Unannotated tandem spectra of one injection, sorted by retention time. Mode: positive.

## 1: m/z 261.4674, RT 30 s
(157.1339,39);(174.0070,12);(174.0197,40)
(201.0184,15);(213.0173,40);(215.0147,12)
(229.0494,16);(231.0289,42);(239.1067,100)
(240.1069,20);(243.0654,91)

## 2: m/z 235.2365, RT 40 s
(162.1029,54);(166.0615,42);(190.0975,17)
(207.1244,86);(208.1256,15);(217.1087,100)
(218.0925,44);(218.1106,15)

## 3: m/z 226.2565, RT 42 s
(154.0745,8);(181.1339,20);(209.1286,100)
(210.1314,11)

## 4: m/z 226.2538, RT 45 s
(154.0741,7);(181.1338,10);(209.1290,100)
(210.1314,10)

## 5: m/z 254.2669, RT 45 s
(166.1340,4);(167.1183,30);(194.1290,35)
(195.1131,100);(196.1160,11);(220.1077,6)
(237.1335,5)

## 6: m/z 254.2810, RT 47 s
(166.1339,5);(167.1183,21);(194.1292,30)
(195.1133,100);(196.1160,10);(220.1082,4)
(237.1343,6)

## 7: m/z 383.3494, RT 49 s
(158.0925,18);(175.1187,11);(181.0974,100)
(209.0921,59);(210.0949,10);(254.1611,49)
(255.1460,39);(256.1463,11);(269.1245,13)
(272.1707,11);(323.1702,22);(341.1805,29)
(348.1652,11);(366.1772,56)

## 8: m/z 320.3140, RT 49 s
(188.1055,5);(191.0802,4);(216.1011,8)
(232.1437,4);(233.1283,28);(234.1301,4)
(260.1380,3);(261.1233,100);(262.1258,16)
(275.1527,5);(303.1457,13);(304.1438,3)

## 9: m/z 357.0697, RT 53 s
(147.1125,11);(181.0971,20);(183.1132,100)
(184.1144,12);(211.1088,6);(240.1338,20)
(241.1367,10);(246.1811,19);(256.1666,12)
(329.2206,6)

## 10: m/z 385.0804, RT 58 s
(158.0923,45);(175.1186,60);(183.1128,85)
(209.0912,17);(240.1465,40);(257.1601,28)
(265.0262,17);(268.1393,34);(286.1524,20)
(326.1719,16);(343.1980,27);(344.1977,18)
(368.1920,31);(383.2021,100)

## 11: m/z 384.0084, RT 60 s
(175.1188,13);(181.0971,12);(183.1133,13)
(209.0915,61);(210.0956,13);(226.1189,15)
(240.1451,45);(251.1132,36);(255.1452,19)
(268.1400,100);(269.1451,11);(286.1498,62)
(287.1515,12);(324.1540,15)

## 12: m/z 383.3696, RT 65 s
(206.0911,20);(209.0919,49);(226.1203,24)
(240.1449,100);(241.1443,24);(251.1145,53)
(255.1447,25);(268.1401,76);(269.1227,19)
(269.1432,29);(286.1504,71);(324.1556,29)

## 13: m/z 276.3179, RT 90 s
(168.0908,6);(175.0869,26);(176.0909,6)
(186.1269,17);(203.0815,9);(204.0875,12)
(213.1372,4);(214.1239,9);(231.1495,32)
(232.1523,8);(241.1334,6);(242.1850,25)
(259.1440,100);(260.1467,17)

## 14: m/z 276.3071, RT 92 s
(175.0872,29);(176.0892,5);(186.1278,10)
(203.0823,6);(204.0937,4);(214.1246,13)
(231.1488,49);(232.1517,5);(242.1856,14)
(259.1437,100);(260.1484,13)

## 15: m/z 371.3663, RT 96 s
(147.1127,5);(197.1286,100);(198.1317,13)
(213.1227,3);(225.1228,6);(260.1963,19)
(261.1967,4);(270.1816,9);(335.2056,3)
(353.2165,4);(354.2054,3)

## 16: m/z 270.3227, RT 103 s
(166.1226,5);(183.1495,28);(184.1519,4)
(211.1442,100);(212.1473,8);(253.1648,5)

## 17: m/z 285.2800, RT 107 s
(166.0609,13);(195.0904,7);(212.1178,100)
(213.1211,11);(224.1183,14);(239.1279,8)
(240.1127,8);(257.1395,69);(258.1426,10)
(267.1237,9);(268.1071,28);(269.1090,4)
(270.1919,27);(271.1936,4)

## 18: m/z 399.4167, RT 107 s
(156.1140,6);(158.0924,32);(175.1200,32)
(197.1289,100);(198.1318,15);(225.1236,11)
(269.1237,9);(271.1772,23);(272.1778,6)
(311.2080,9);(339.2010,9);(340.1852,6)
(357.2108,12);(382.2072,22)

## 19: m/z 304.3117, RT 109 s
(175.0862,6);(200.1067,9);(217.1330,38)
(218.1372,4);(244.1431,3);(245.1287,100)
(246.1317,11);(287.1492,8)

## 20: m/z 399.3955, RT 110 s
(158.0919,26);(175.1198,35);(197.1284,100)
(198.1329,12);(225.1236,13);(245.1292,24)
(271.1764,22);(304.1764,20);(311.2074,11)
(339.1996,9);(340.1872,17);(357.2128,25)
(382.2081,20)

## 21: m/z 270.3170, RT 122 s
(183.1492,32);(184.1512,4);(209.1279,4)
(211.1441,100);(212.1467,13);(250.1393,3)
(253.1660,7)

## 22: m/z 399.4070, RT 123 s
(158.0931,35);(175.1186,34);(197.1287,100)
(198.1324,17);(211.1427,12);(225.1245,18)
(253.1658,15);(271.1759,30);(311.2066,16)
(339.2014,14);(357.2146,11);(358.2174,10)
(381.2226,11);(382.2070,21)

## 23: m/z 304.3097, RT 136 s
(200.1073,10);(201.1096,3);(217.1329,48)
(218.1369,7);(244.1451,6);(245.1284,100)
(246.1321,12);(259.1530,3);(287.1490,7)

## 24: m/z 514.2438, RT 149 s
(167.0812,2);(175.1203,2);(199.1044,1)
(212.1390,5);(213.1228,2);(215.0859,2)
(230.1494,3);(245.1115,2);(255.1453,36)
(256.1473,7);(272.1709,9);(346.1622,1)
(472.2240,3);(514.2434,100)

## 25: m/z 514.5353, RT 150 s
(158.0946,3);(167.0823,3);(175.1198,8)
(212.1394,6);(215.0849,4);(230.1499,8)
(255.1452,100);(256.1480,15);(272.1713,17)
(386.1838,3);(472.2244,4)

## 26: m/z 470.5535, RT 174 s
(147.1147,18);(183.1135,32);(197.1284,56)
(198.1304,25);(211.1086,28);(228.1675,19)
(242.1850,26);(246.1809,85);(247.1828,28)
(258.1436,17);(258.1816,33);(260.1965,100)
(324.1894,18);(359.2677,19)

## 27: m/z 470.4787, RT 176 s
(147.1145,34);(197.1293,42);(244.1627,30)
(246.1816,100);(247.1842,45);(260.1982,51)
(318.1664,36);(325.1902,28);(341.1855,30)
(349.1942,34);(356.2140,32);(413.7108,28)
(434.2249,29);(468.2797,57)

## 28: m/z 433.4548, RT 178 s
(166.0864,6);(181.0970,5);(209.0919,18)
(226.1181,3);(240.1462,9);(251.1136,11)
(263.1398,3);(268.1396,16);(269.1240,7)
(269.1395,5);(286.1507,100);(287.1531,14)
(305.1599,11);(399.1658,3)

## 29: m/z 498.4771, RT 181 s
(158.0929,11);(175.1192,41);(197.1280,55)
(214.1563,6);(225.1235,9);(255.1451,10)
(257.1603,100);(258.1631,14);(274.1869,8)
(296.1971,7);(324.1913,17);(456.2802,11)
(480.2903,7);(496.2873,27)

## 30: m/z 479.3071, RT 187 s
(183.1493,100);(184.1544,9);(211.1441,69)
(212.1478,8);(249.1586,20);(250.1602,6)
(252.0857,7);(253.1275,8);(254.1335,6)
(269.1127,52);(270.1187,9);(277.1561,8)
(374.2068,13);(382.1969,9)

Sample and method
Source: Sorangium cellulosum
Mass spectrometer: maXis 4G
Medium: M medium
Strain: So ce38
Extract: culture extract
Method: auto-MS2
Project: Sorangium cellulosum So ce38 and So ceGT47, various media, auto-MS2 and SPL-MS2
MassIVE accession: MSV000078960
